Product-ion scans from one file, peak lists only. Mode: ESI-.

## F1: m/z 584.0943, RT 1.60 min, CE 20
strong (>30%): 263.0232
weak (<5%): 188.9863

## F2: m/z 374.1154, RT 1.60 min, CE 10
strong (>30%): 374.1142
weak (<5%): 125.0467

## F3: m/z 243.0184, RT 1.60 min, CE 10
strong (>30%): 243.0179
weak (<5%): 242.0336 243.0622 243.1236 243.1353

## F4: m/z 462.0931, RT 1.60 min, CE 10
strong (>30%): 462.0924
weak (<5%): 363.8808

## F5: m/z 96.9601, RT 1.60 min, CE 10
strong (>30%): 96.9601
weak (<5%): 78.9590

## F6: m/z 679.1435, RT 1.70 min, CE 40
strong (>30%): 199.0071 260.0237
medium (5-30%): 119.0501 180.0666 215.0021
weak (<5%): 79.9572 163.0400 185.9993 242.9971 282.0057

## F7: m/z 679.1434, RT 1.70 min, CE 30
strong (>30%): 260.0237
medium (5-30%): 199.0071
weak (<5%): 180.0666 215.0021

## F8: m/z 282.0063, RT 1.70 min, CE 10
strong (>30%): 282.0057

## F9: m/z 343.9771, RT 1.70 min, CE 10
strong (>30%): 343.9761
weak (<5%): 143.0461 326.0996

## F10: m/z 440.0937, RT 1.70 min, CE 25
strong (>30%): 324.0816 325.0656 440.0926
medium (5-30%): 168.0278 265.0444 306.0711 307.0550 363.0449 422.0820
weak (<5%): 257.0546

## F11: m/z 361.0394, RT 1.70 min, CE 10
strong (>30%): 191.0194 361.0382
medium (5-30%): 192.0226
weak (<5%): 96.9593 147.0291 213.9569 214.9579 253.9885 260.9983 316.0621

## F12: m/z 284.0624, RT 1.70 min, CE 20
strong (>30%): 61.9877
medium (5-30%): 221.0662
weak (<5%): 67.0293 96.9595 128.0346 154.0614 171.0768 186.8553 194.9382 266.9933

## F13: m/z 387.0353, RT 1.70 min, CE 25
strong (>30%): 96.9591
medium (5-30%): 215.0360 271.0566
weak (<5%): 115.0026 132.0292 168.0293 189.0397 197.9021 214.0398 255.9676

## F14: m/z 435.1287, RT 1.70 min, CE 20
strong (>30%): 399.1508
medium (5-30%): 161.0455 435.1290
weak (<5%): 96.9597 113.0241 249.0616 259.0821 260.0233 301.0553 400.1547

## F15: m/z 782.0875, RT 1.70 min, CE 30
strong (>30%): 260.0236

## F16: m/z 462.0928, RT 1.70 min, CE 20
strong (>30%): 462.0919
weak (<5%): 96.9588 138.9695 191.0188 300.0385 343.0529 363.8807

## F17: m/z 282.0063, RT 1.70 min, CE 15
strong (>30%): 282.0057

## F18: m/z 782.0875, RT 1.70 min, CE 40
strong (>30%): 260.0237
weak (<5%): 180.0667 199.0072 215.0022

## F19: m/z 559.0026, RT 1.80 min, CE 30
strong (>30%): 260.0236 479.0446
medium (5-30%): 377.9274
weak (<5%): 96.9600 180.0666 199.0071 215.0020 276.0185 282.0055 297.9803

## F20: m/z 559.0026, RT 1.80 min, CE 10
strong (>30%): 559.0022
medium (5-30%): 260.0236 479.0446
weak (<5%): 96.9599 282.0057 297.9798 377.9285

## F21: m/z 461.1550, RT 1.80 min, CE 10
strong (>30%): 461.1537
weak (<5%): 374.1215

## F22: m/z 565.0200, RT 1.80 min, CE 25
strong (>30%): 282.0056
medium (5-30%): 260.0236
weak (<5%): 274.0394 361.9627 485.0620

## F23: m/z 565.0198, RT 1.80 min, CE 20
strong (>30%): 260.0236 282.0056
medium (5-30%): 485.0617 565.0177
weak (<5%): 274.0395 361.9626

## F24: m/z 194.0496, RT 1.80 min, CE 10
strong (>30%): 194.0490
weak (<5%): 150.0560

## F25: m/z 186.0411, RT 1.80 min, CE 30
strong (>30%): 79.9572
medium (5-30%): 109.0168
weak (<5%): 82.0297 88.0403 96.0090 96.0454 100.0403 114.0196 124.0403 168.0302

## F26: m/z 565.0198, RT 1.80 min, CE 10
strong (>30%): 282.0056 565.0179
medium (5-30%): 260.0236 485.0619
weak (<5%): 359.1288 361.9624 403.1181

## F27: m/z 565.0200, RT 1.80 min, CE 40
strong (>30%): 282.0057
medium (5-30%): 260.0237
weak (<5%): 72.0090 112.0015 180.0666 187.0071 199.0071 202.0486 215.0020 274.0395

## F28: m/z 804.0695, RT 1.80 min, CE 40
strong (>30%): 260.0237 282.0056
medium (5-30%): 180.0666 199.0071
weak (<5%): 119.0501 185.9992 215.0021 261.0271 463.0677

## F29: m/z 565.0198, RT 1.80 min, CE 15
strong (>30%): 260.0237 282.0056 565.0179
medium (5-30%): 485.0617
weak (<5%): 274.0394 359.1287 361.9628 383.9446 403.1186

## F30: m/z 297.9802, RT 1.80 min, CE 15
strong (>30%): 297.9798
weak (<5%): 101.0243 116.0173 128.0352 178.0180 218.0130

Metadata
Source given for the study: Homo sapiens
Project: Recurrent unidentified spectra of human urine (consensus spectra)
